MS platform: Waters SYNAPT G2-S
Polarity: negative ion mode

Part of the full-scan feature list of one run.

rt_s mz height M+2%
505 237.081 1.2e4 -
505 295.192 1.2e4 -
505 255.161 1.1e4 -
505 453.215 1.1e4 -
505 390.195 8.0e3 -
505 495.189 6.9e3 -
505 999.455 6.9e3 -
505 881.437 6.1e3 -
505 251.166 6.0e3 -
505 346.134 5.9e3 -
505 471.186 4.9e3 -
505 485.278 4.3e3 -
505 1085.525 3.9e3 -
505 295.156 3.8e3 -
506 175.025 2.4e4 -
506 360.150 2.3e4 -
506 281.140 1.8e4 -
506 387.113 1.6e4 -
506 413.184 1.6e4 -
506 979.484 1.6e4 -
506 389.184 1.6e4 -
506 113.024 1.3e4 -
506 418.062 1.2e4 -
506 371.116 1.1e4 -
506 242.029 9.8e3 -
506 493.174 9.6e3 -
506 1166.558 9.2e3 -
506 240.125 8.6e3 -
506 393.068 8.3e3 -
506 299.063 7.4e3 -
506 391.142 5.1e3 -
506 381.067 4.3e3 -
506 436.206 3.1e3 -
508 753.273 3.1e4 -
508 521.206 2.8e4 -
508 335.224 2.7e4 -
508 318.100 2.5e4 -
508 287.202 1.6e4 -
508 643.302 1.4e4 -
508 447.262 1.3e4 -
508 471.166 1.3e4 -
508 771.282 1.3e4 -
508 421.099 1.0e4 -
508 283.087 8.3e3 -
508 831.337 7.8e3 -
508 793.266 7.8e3 -
508 437.220 7.4e3 -
508 342.139 7.3e3 -
508 1083.508 4.2e3 -
508 459.226 4.2e3 -
509 301.148 2.8e4 78
509 166.063 2.6e4 -
509 331.156 2.6e4 -
509 303.162 2.1e4 -
509 384.151 1.6e4 -
509 388.181 1.4e4 -
509 481.247 1.1e4 -
509 509.205 1.0e4 -
509 479.231 1.0e4 -
509 307.087 1.0e4 -
509 511.221 1.0e4 -
509 1003.498 9.8e3 -
509 1005.515 8.9e3 -
509 281.071 8.5e3 -
509 181.087 8.3e3 -
509 167.107 7.0e3 -
509 351.113 6.9e3 -
509 299.166 6.8e3 -
509 393.176 5.9e3 -
509 501.146 5.6e3 -
509 245.083 5.6e3 -
509 640.202 5.3e3 -
509 399.204 5.2e3 -
509 469.151 5.0e3 -
509 378.160 3.5e3 -
509 323.025 3.2e3 -
509 543.189 3.0e3 -
510 438.198 2.7e4 -
510 687.292 2.7e4 -
510 409.189 2.5e4 -
510 352.124 2.1e4 -
510 485.148 1.9e4 -
510 717.368 1.8e4 -
510 539.252 1.7e4 -
510 317.108 1.5e4 -
510 415.175 1.5e4 -
510 401.220 1.3e4 -
510 371.137 1.1e4 -
510 533.255 1.1e4 -
510 467.141 1.0e4 -
510 679.280 9.0e3 -
510 487.258 8.9e3 -
510 879.421 8.3e3 -
510 405.148 7.3e3 -
510 289.146 7.0e3 -
510 373.151 5.7e3 -
510 432.206 4.7e3 -
510 456.207 4.1e3 -
511 329.177 3.1e4 -
511 423.167 3.1e4 -
511 315.161 3.0e4 -
511 507.190 2.3e4 -
511 415.236 2.1e4 -
511 270.081 1.9e4 -
511 569.337 1.8e4 -
511 301.182 1.7e4 -
511 309.012 1.3e4 -
511 379.088 1.3e4 -
511 269.013 1.2e4 -
511 331.140 1.2e4 -
511 543.284 1.1e4 -
511 374.166 1.0e4 -
511 311.024 9.9e3 -
511 270.009 9.5e3 -
511 353.127 8.8e3 -
511 375.169 6.7e3 -
511 402.172 6.5e3 -
511 337.203 6.1e3 -
511 385.185 5.8e3 -
511 265.145 5.1e3 -
511 409.097 5.0e3 -
511 253.145 4.4e3 -
511 469.210 4.1e3 -
511 397.188 4.1e3 -
511 471.226 3.6e3 -
512 167.071 2.0e4 -
512 529.223 1.7e4 39
512 651.271 1.6e4 -
512 303.198 1.3e4 -
512 417.192 1.2e4 -
512 215.129 1.0e4 -
512 364.182 1.0e4 -
512 232.995 9.5e3 -
512 313.182 9.4e3 -
512 463.201 7.8e3 -
512 769.266 7.5e3 -
512 791.253 7.2e3 -
512 289.040 6.7e3 -
512 366.104 6.6e3 -
512 319.156 6.6e3 -
512 162.023 6.1e3 -
512 483.262 6.1e3 -
512 461.148 5.9e3 -
512 285.171 3.9e3 -
513 429.215 1.9e4 -
513 211.044 1.5e4 -
513 265.076 1.3e4 -
513 252.162 1.0e4 -
513 433.103 9.3e3 -
513 316.124 9.0e3 -
513 310.041 8.0e3 -
513 379.236 6.1e3 -
513 249.117 6.0e3 -
513 199.008 5.5e3 -
513 665.299 4.7e3 -
513 325.999 4.6e3 -
513 297.008 4.1e3 -
513 413.159 3.9e3 -
513 309.136 3.6e3 -
514 333.172 2.5e4 -
514 435.205 2.4e4 -
514 187.098 1.5e4 -
514 245.049 1.3e4 -
514 428.204 1.3e4 -
514 599.145 7.1e3 -
514 437.093 7.0e3 -
514 495.190 6.3e3 -
514 386.167 6.1e3 -
514 467.231 4.9e3 -
514 665.252 4.0e3 -
514 315.126 3.8e3 -
515 629.195 2.9e4 -
515 315.197 2.1e4 -
515 696.327 1.7e4 -
515 577.231 1.3e4 -
515 284.152 1.2e4 -
515 567.201 1.2e4 -
515 467.196 1.1e4 -
515 347.116 1.1e4 -
515 313.146 1.1e4 -
515 552.253 1.0e4 -
515 607.218 8.8e3 -
515 753.337 7.8e3 -
515 609.169 7.0e3 -
515 369.230 6.9e3 -
515 485.278 6.1e3 -
515 469.246 4.7e3 -
515 651.177 4.0e3 -
515 484.230 4.0e3 -
515 315.181 3.4e3 -
515 287.060 3.4e3 -
516 335.224 2.8e4 -
516 181.054 2.4e4 -
516 321.093 1.9e4 -
516 1039.463 1.8e4 -
516 536.290 1.7e4 -
516 290.144 1.6e4 -
516 631.211 1.4e4 -
516 401.184 1.1e4 -
516 377.181 1.1e4 -
516 290.108 1.1e4 -
516 323.072 1.0e4 -
516 292.157 9.2e3 -
516 305.114 8.7e3 -
516 699.275 8.5e3 -
516 485.242 7.1e3 -
516 391.199 6.3e3 -
516 287.024 6.2e3 -
516 499.216 5.8e3 -
516 395.173 5.7e3 -
516 149.061 5.4e3 -
516 392.213 5.3e3 -
516 257.140 5.2e3 -
516 376.182 5.1e3 -
516 684.192 4.7e3 -
516 823.326 4.4e3 -
516 478.184 4.2e3 -
516 501.274 4.1e3 -
516 414.195 3.5e3 -
517 305.188 3.0e4 -
517 270.993 2.5e4 -
517 255.118 2.1e4 -
517 473.185 1.8e4 -
517 191.035 1.7e4 -
517 305.212 1.1e4 -
517 573.241 1.0e4 -
517 400.128 5.1e3 -
517 307.033 4.4e3 -
517 490.220 4.2e3 -
517 262.113 4.1e3 -
517 825.343 3.9e3 -
517 197.097 3.3e3 -
518 463.237 2.1e4 -
518 239.166 1.8e4 -
518 197.064 1.7e4 -
518 326.108 1.6e4 -
518 295.156 1.3e4 -
518 417.158 1.0e4 -
518 417.214 8.8e3 -
518 274.112 8.1e3 -
518 311.224 7.4e3 -
518 348.092 7.2e3 -
518 402.203 6.6e3 -
518 137.060 6.1e3 -
518 347.152 6.1e3 -
518 455.231 5.5e3 -
518 461.220 5.4e3 -
518 499.257 5.1e3 -
518 271.156 5.0e3 -
518 358.169 4.8e3 -
518 348.151 3.9e3 -
518 471.263 3.1e3 -
519 453.216 2.2e4 -
519 330.104 1.5e4 -
519 475.237 1.4e4 -
519 441.215 1.4e4 -
519 693.293 1.2e4 -
519 477.179 1.2e4 -
519 837.396 1.2e4 -
519 387.114 1.2e4 -
519 548.253 8.0e3 -
519 437.183 6.3e3 -
519 403.199 5.8e3 -
519 365.118 5.1e3 -
519 529.265 4.9e3 -
519 212.130 4.2e3 -
519 425.221 4.1e3 -
519 427.164 3.8e3 -
520 839.413 2.0e4 -
520 373.150 1.9e4 -
520 425.114 1.7e4 -
520 533.255 1.6e4 -
520 529.210 1.6e4 -
520 387.204 1.5e4 -
520 835.381 1.3e4 -
520 363.121 1.0e4 -
520 236.006 1.0e4 -
520 318.140 9.4e3 -
520 287.151 8.8e3 -
520 543.284 7.7e3 -
520 283.156 7.6e3 -
520 491.159 7.2e3 -
520 535.255 6.8e3 -
520 243.124 6.0e3 -
520 460.240 5.3e3 -
520 432.228 5.1e3 -
520 320.155 4.9e3 -
520 245.140 4.3e3 -
520 409.152 4.1e3 -
520 337.088 3.1e3 -
521 317.162 2.9e4 -
521 224.130 2.4e4 -
521 609.234 1.5e4 -
521 267.140 1.5e4 -
521 263.130 1.1e4 -
521 281.141 9.7e3 -
521 256.157 8.5e3 -
521 513.213 8.1e3 -
521 368.121 7.9e3 -
521 465.216 7.7e3 -
521 311.130 7.5e3 -
521 244.044 7.4e3 -
521 574.254 7.2e3 -
521 239.998 7.0e3 -
521 249.114 6.6e3 -
521 359.153 6.3e3 -
521 267.161 4.6e3 -
521 421.191 4.5e3 -
521 181.032 4.4e3 -
521 410.192 3.8e3 -
521 668.270 3.4e3 -
521 440.209 3.1e3 -
522 417.252 2.6e4 -
522 293.017 2.0e4 -
522 569.217 9.9e3 -
522 545.218 9.2e3 -
522 201.023 7.9e3 -
522 431.231 7.5e3 -
522 483.082 6.3e3 -
522 225.150 6.2e3 -
522 426.164 5.3e3 -
522 295.087 5.0e3 -
522 269.156 4.4e3 -
522 725.327 4.3e3 -
522 251.166 3.8e3 -
522 275.006 3.3e3 -
523 317.177 2.7e4 -
523 340.124 2.5e4 -
523 351.161 2.0e4 -
523 367.051 1.9e4 -
523 303.198 1.6e4 -
523 291.162 1.3e4 -
523 579.246 1.1e4 -
523 459.096 9.8e3 -
523 296.099 8.2e3 -
523 235.101 8.0e3 -
523 214.034 5.7e3 -
523 162.023 4.8e3 -
523 353.072 4.2e3 -
523 313.112 4.1e3 -
523 361.059 4.0e3 -
523 304.124 3.8e3 -
523 242.047 3.8e3 -
523 306.140 3.6e3 -
523 289.112 3.3e3 -
523 289.146 3.2e3 -
523 267.198 3.1e3 -
524 421.099 3.0e4 -
524 292.123 1.7e4 -
524 401.220 1.4e4 -
524 441.179 1.2e4 -
524 531.238 1.1e4 -
524 464.186 1.0e4 -
524 193.035 1.0e4 -
524 367.142 9.8e3 -
524 302.145 9.4e3 -
524 541.268 8.0e3 -
524 319.193 7.4e3 -
524 281.213 6.1e3 -
524 279.161 6.1e3 -
524 485.149 4.1e3 -
525 521.243 2.3e4 -
525 313.182 1.4e4 -
525 511.215 1.4e4 -
525 263.006 1.3e4 -
525 519.228 1.1e4 -
525 282.172 7.7e3 -
525 270.172 7.6e3 -
525 225.114 6.8e3 -
525 247.135 5.7e3 -
525 313.074 5.1e3 -
525 463.163 4.4e3 -
525 239.093 3.8e3 -
525 683.261 3.5e3 -
525 563.251 3.3e3 -
525 1029.511 3.2e3 -
525 392.119 3.1e3 -
527 272.097 1.2e4 -
527 1025.482 1.0e4 -
527 283.172 8.7e3 -
527 330.140 6.1e3 -
527 487.200 4.7e3 -
527 502.079 4.7e3 -
527 557.205 3.8e3 -
527 615.216 3.3e3 -
528 589.209 2.9e4 -
528 459.205 2.7e4 -
528 367.214 1.3e4 -
528 284.179 1.3e4 -
528 353.198 8.8e3 -
528 327.161 8.4e3 -
528 377.181 7.5e3 -
528 329.118 7.5e3 -
528 557.246 7.0e3 -
528 1009.485 6.9e3 -
528 461.218 4.5e3 -
528 700.205 3.0e3 -
529 611.185 3.0e4 -
529 559.220 2.8e4 9
529 518.279 2.5e4 -
